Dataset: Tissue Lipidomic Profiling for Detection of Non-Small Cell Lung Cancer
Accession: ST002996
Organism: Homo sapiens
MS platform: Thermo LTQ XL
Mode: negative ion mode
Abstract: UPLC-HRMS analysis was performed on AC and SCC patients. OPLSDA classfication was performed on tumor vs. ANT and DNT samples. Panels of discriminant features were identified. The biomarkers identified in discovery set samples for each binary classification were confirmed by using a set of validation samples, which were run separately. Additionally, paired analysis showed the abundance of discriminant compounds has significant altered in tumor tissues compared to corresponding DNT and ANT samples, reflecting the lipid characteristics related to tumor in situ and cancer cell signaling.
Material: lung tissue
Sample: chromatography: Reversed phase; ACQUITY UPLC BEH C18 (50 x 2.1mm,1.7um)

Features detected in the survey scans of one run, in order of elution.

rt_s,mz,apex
705,642.5512,7.7e4
705,846.5649,7.5e4
705,870.6161,6.2e4
706,297.2436,5.2e4
707,849.6714,1.3e5
707,842.6258,7.3e4
707,846.6272,5.2e4
708,1120.6933,2.7e5
708,676.5896,2.3e5
708,869.6827,1.0e5
709,666.5609,6.1e4
710,308.9843,7.8e4
712,1094.6742,5.5e4
712,221.0242,4.7e4
713,693.5804,1.5e5
713,776.6031,1.3e5
713,725.6057,1.0e5
713,667.5646,8.9e4
713,112.9882,5.0e4
713,698.5872,4.8e4
714,708.6165,8.4e4
716,197.0824,5.4e4
716,190.0614,5.4e4
716,730.5637,5.1e4
716,262.0735,5.0e4
718,650.5742,7.7e4
718,718.5651,5.7e4
718,221.0822,5.4e4
719,894.6611,2.0e5
722,873.6717,3.2e5
722,275.0402,6.1e4
722,194.0352,5.6e4
725,657.5131,7.5e4
725,797.5899,5.8e4
726,144.0556,2.6e5
726,174.0300,9.0e4
726,212.0460,7.3e4
726,215.0568,6.7e4
726,232.9880,6.3e4
726,362.7147,5.8e4
726,211.0255,5.3e4
728,156.0304,5.4e4
728,125.8990,5.3e4
729,818.6294,3.7e5
729,189.0074,9.6e4
729,170.0714,9.1e4
729,705.5792,4.9e4
731,868.6455,2.1e5
731,185.0461,1.7e5
731,143.0353,1.7e5
731,299.9191,1.1e5
731,301.0849,1.1e5
731,215.8373,7.8e4
731,260.9832,6.7e4
731,164.0343,5.3e4
731,131.0701,4.6e4
732,180.8587,7.5e4
732,219.0411,6.7e4
732,226.0366,6.4e4
732,136.9981,5.4e4
732,151.0502,5.3e4
732,291.0723,5.0e4
733,122.0347,1.9e5
733,149.0345,1.1e5
733,147.0303,1.0e5
733,176.0456,1.0e5
733,209.0662,6.6e4
734,157.0510,2.5e5
734,131.0353,2.0e5
734,340.1298,1.9e5
734,723.5898,7.0e4
734,185.0348,6.6e4
734,599.5012,5.4e4
734,154.0135,4.6e4
735,226.8008,5.0e5
735,132.8666,4.8e5
735,781.5958,3.5e5
735,134.8637,2.1e5
735,163.9072,2.1e5
735,136.8621,1.2e5
735,195.0669,1.1e5
735,146.9648,1.1e5
735,342.1289,8.9e4
735,117.0195,8.4e4
735,224.0573,6.3e4
735,139.0137,5.8e4
735,311.1158,5.7e4
735,155.8731,5.7e4
735,210.0415,5.4e4
735,706.6017,5.4e4
735,801.5328,5.2e4
735,188.0093,5.1e4
735,775.5952,4.7e4
735,190.0250,4.7e4
736,290.0690,3.4e5
736,163.0251,2.6e5
736,733.5443,1.9e5
736,921.6801,1.8e5
736,135.0188,1.6e5
736,426.1257,1.4e5
736,260.0580,7.9e4
736,175.0140,5.6e4
736,274.0735,5.0e4
736,210.0667,4.8e4
738,142.0399,3.0e5
738,531.1740,2.5e5
738,132.0555,1.6e5
738,683.5287,1.3e5
738,847.6570,1.2e5
738,406.1093,1.1e5
738,289.0727,1.0e5
738,1122.7052,1.0e5
738,150.0298,7.9e4
738,175.0504,6.0e4
738,177.8591,6.0e4
738,213.0775,5.9e4
738,148.0141,5.8e4
738,171.0555,5.4e4
738,1185.7381,5.3e4
738,178.8580,5.3e4
738,227.0569,5.2e4
739,109.0394,2.9e5
739,160.0506,2.0e5
739,159.0302,1.4e5
739,188.0458,9.4e4
739,157.0397,8.6e4
739,159.0190,7.1e4
739,170.0462,6.6e4
739,530.1776,6.4e4
739,185.0817,5.8e4
739,732.5481,5.6e4
739,275.0691,5.1e4
740,143.0239,1.2e5
740,369.1210,7.9e4
740,278.0393,7.4e4
740,189.0411,7.0e4
740,225.0776,5.2e4
740,209.0825,5.1e4
740,208.0258,5.0e4
740,776.4540,4.8e4
740,222.0779,4.8e4
740,158.9776,4.8e4
741,130.0398,3.3e5
741,296.0680,2.8e5
741,159.0667,1.3e5
741,120.0190,1.2e5
741,191.1070,1.0e5
741,134.8935,9.6e4
741,199.0618,8.5e4
741,144.0443,7.6e4
741,300.0886,5.2e4
741,343.1139,5.1e4
741,174.8600,5.1e4
742,469.0214,3.2e5
742,920.6766,2.8e5
742,248.9603,2.8e5
742,225.0125,2.7e5
742,148.0505,2.2e5
742,161.0346,1.4e5
742,108.0190,1.1e5
742,177.0297,8.8e4
742,163.0503,8.3e4
742,129.0545,7.4e4
742,152.0342,6.9e4
742,532.1777,6.0e4
742,922.6833,5.9e4
742,165.0296,5.9e4
742,237.0414,4.8e4
742,684.5317,4.8e4
743,162.0298,1.1e5
743,183.0668,1.0e5
743,289.0556,8.7e4
743,123.0187,8.4e4
743,184.0620,8.1e4
743,197.9625,8.0e4
743,211.0620,7.4e4
745,138.0185,1.6e5
745,470.1266,1.1e5
745,196.0622,9.6e4
745,117.0194,6.8e4
745,212.0572,6.1e4
745,141.0446,5.1e4
745,166.0137,5.0e4
745,187.0411,4.7e4
746,134.0348,3.2e5
746,794.6155,1.4e5
746,547.1463,5.7e4
746,118.0285,5.1e4
747,146.0348,3.5e5
747,405.1083,3.5e5
747,145.0396,1.1e5
747,182.0463,1.1e5
747,162.0662,1.0e5
747,147.0552,1.0e5
747,197.0659,9.7e4
747,743.6161,9.4e4
747,186.0665,8.9e4
747,170.8323,7.4e4
747,726.6271,7.1e4
747,112.9883,6.2e4
747,470.0250,5.2e4
747,501.0922,5.0e4
747,1146.7090,4.8e4
748,1044.6620,1.1e5
748,219.0409,5.6e4
748,317.0505,5.5e4
748,151.0389,5.4e4
749,113.9876,2.0e5
749,120.0554,1.5e5
749,457.1071,6.7e4
749,292.0552,5.9e4
749,136.0028,4.7e4
751,316.7392,4.4e5
751,169.0510,2.0e5
751,318.7374,1.9e5
751,228.7983,1.3e5
751,249.9779,1.3e5
751,165.9051,1.3e5
751,1180.7862,7.0e4
751,155.8731,6.7e4
751,235.9258,5.9e4
751,210.0778,5.4e4
751,210.8835,5.1e4
753,107.0237,3.7e5
753,196.0509,7.8e4
753,169.0861,6.2e4
753,203.0565,5.3e4
754,1178.7802,2.7e5
754,136.0504,1.6e5
754,225.0611,8.4e4
754,846.5630,5.2e4
754,178.0614,5.1e4
755,239.0282,1.8e5
755,459.0599,1.3e5
755,184.0508,1.2e5
755,187.0618,1.0e5
755,202.0615,5.1e4
755,204.0297,5.0e4
756,1070.6777,4.8e5
756,121.0394,4.4e5
756,118.0397,1.6e5
756,137.0344,1.1e5
756,196.9098,8.1e4
758,870.6577,1.1e5
758,201.0773,5.3e4
759,156.0556,1.7e5
759,255.8438,1.3e5
759,532.9257,9.8e4
759,158.0713,8.3e4
759,758.5704,7.4e4
759,117.0195,7.1e4
759,198.0665,6.9e4
759,717.6009,5.9e4
760,872.6866,1.0e5
760,889.6739,6.2e4
760,136.0392,5.5e4
760,734.5487,5.1e4
760,125.0231,4.8e4
760,362.7148,4.7e4
761,133.0395,2.3e5
761,145.0510,1.9e5
761,796.5489,1.4e5
761,174.0663,1.1e5
761,213.0412,7.1e4
761,423.3275,5.4e4
761,257.8420,4.8e4
762,181.0511,1.8e5
762,173.0460,1.6e5
762,173.0347,6.6e4
762,226.9780,5.8e4
762,180.0558,5.8e4
762,1186.7409,5.1e4
762,845.6466,4.9e4
763,172.0507,1.9e5
763,106.0397,1.8e5
763,168.0558,8.8e4
763,135.0552,8.7e4
765,180.9723,5.7e4
766,622.5788,9.0e4
766,198.0778,5.0e4
766,214.0617,4.9e4
767,1152.7645,3.2e5
767,171.0667,1.4e5
767,844.6460,9.5e4
768,153.0295,4.7e4
768,252.0524,4.7e4
769,123.0551,5.7e4
769,164.0343,4.7e4
771,164.0455,8.6e4
771,159.0553,8.0e4
771,709.5442,6.8e4
772,846.6685,6.3e4
772,221.1542,6.1e4
772,893.6978,5.9e4
772,203.0566,5.2e4
772,219.0669,4.7e4
773,200.0459,8.5e4
773,112.9884,4.9e4
774,173.0811,7.7e4
774,204.9564,5.1e4
775,147.0298,6.5e4
775,1096.6929,5.0e4
775,193.0346,4.9e4
776,145.0032,5.3e4
776,777.5305,4.9e4
778,651.5020,4.7e4
779,910.6400,4.9e5
779,112.9811,8.0e4
779,987.6351,5.6e4
779,627.5325,4.8e4
779,887.5588,4.7e4
780,266.0880,1.4e5
780,768.5976,9.5e4
780,932.6236,7.5e4
780,271.1036,6.0e4
780,297.0691,5.8e4
781,1184.8044,9.5e4
781,139.0137,5.6e4
781,909.6439,5.0e4
783,678.5297,1.1e5
783,191.0454,6.7e4
783,210.0666,4.7e4
784,195.0501,6.5e4
784,657.5619,6.4e4
784,933.6284,5.4e4
786,265.0734,7.5e4
786,281.1049,5.3e4
789,961.6603,8.3e4
790,191.0353,5.3e4
791,223.0280,4.1e5
791,912.6532,2.1e5
791,962.6702,1.1e5
791,858.5925,8.4e4
791,927.6362,7.1e4
791,884.6241,6.1e4
791,225.0246,5.3e4
791,225.0776,4.8e4
792,235.0626,2.8e5
792,720.4807,2.1e5
792,123.9007,1.6e5
792,936.6564,1.5e5
792,234.0664,6.9e4
792,679.5330,5.8e4
793,1173.2929,2.5e5
793,192.0306,5.9e4
793,158.0812,4.8e4
795,704.5608,2.7e5
795,677.5845,2.0e5
795,206.0464,5.3e4
795,208.0258,4.8e4
796,1177.2913,1.6e5
796,133.0129,1.5e5
796,473.2828,6.5e4
796,119.0335,5.1e4
797,1018.7333,3.6e5
797,592.5666,1.9e5
797,716.5587,1.5e5
797,773.6462,1.1e5
797,926.6322,9.7e4
797,797.9656,9.3e4
797,224.0273,8.5e4
797,792.5888,8.3e4
797,109.9982,7.0e4
797,240.0585,6.1e4
799,729.6127,3.7e5
799,794.5712,2.1e5
799,734.6319,1.4e5
799,897.6809,1.2e5
799,214.4207,1.0e5
799,688.5890,9.6e4
799,970.7224,8.6e4
799,172.6523,7.7e4
799,101.0230,7.7e4
799,802.5996,7.3e4
799,163.0027,7.3e4
799,773.6139,7.0e4
799,110.0234,6.6e4
800,926.6695,4.1e5
800,856.6080,3.3e5
800,1183.8007,3.0e5
800,817.6453,1.5e5
800,764.6041,1.5e5
800,207.9167,1.0e5
800,163.0503,7.9e4
800,117.0189,6.6e4
801,870.6672,4.6e5
801,746.4957,2.8e5
801,618.5817,2.4e5
801,1170.2912,2.4e5
801,901.7020,1.7e5
801,721.5040,1.4e5
801,694.6175,1.0e5
801,1174.7817,9.4e4
801,703.6007,8.6e4
801,745.6111,7.6e4
801,713.6060,7.6e4
802,860.6399,4.5e5
802,847.6474,4.1e5
802,749.5342,4.0e5
802,868.6075,3.5e5
